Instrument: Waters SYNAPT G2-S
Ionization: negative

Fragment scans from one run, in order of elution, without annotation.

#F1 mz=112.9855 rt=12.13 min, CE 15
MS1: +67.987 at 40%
99.927|100 61.561|82

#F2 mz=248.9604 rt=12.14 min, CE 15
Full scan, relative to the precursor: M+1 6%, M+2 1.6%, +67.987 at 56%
232.956|41 191.953|41 186.072|44 181.059|56 177.960|52 131.049|100 130.890|39 113.062|43 105.070|48 76.947|36

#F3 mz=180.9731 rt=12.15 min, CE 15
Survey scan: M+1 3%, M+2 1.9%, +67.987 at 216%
119.049|100

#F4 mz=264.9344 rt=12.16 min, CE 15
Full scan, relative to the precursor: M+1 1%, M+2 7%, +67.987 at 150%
223.075|40 221.114|86 203.109|100 199.849|67 196.099|47 165.972|51 138.020|88 137.936|44 112.987|81 112.915|51

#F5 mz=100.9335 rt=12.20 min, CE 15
63.555|100

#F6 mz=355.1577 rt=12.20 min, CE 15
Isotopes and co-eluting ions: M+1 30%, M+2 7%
355.156|82 319.134|43 311.167|39 293.160|32 283.733|32 155.001|25 117.931|24 116.927|100 100.934|43 100.101|23

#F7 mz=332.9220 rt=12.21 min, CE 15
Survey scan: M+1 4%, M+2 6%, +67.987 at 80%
332.927|46 290.083|100 266.154|32 254.052|29 211.073|32 201.098|51 119.039|46 106.949|60 100.933|100 100.926|36

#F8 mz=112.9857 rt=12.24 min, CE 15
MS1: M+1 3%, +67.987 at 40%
99.926|100 92.138|41 63.663|24

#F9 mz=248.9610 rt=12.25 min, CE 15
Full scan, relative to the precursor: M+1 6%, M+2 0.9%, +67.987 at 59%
205.088|76 200.082|80 192.955|90 150.026|63 135.022|58 125.057|87 112.983|66 107.049|100 100.934|87

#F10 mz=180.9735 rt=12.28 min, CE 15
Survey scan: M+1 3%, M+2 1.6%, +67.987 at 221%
60.302|100

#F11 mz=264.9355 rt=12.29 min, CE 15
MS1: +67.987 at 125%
236.960|76 224.043|44 216.993|100 207.063|38 197.104|54 166.041|52 164.039|38 151.040|66 123.009|54 114.992|40

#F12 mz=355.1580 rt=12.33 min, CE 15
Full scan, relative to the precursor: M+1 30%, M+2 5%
355.158|100 311.168|37 232.993|21 219.986|36 187.047|17 157.000|16 116.935|24 116.928|64 100.934|15 99.929|17
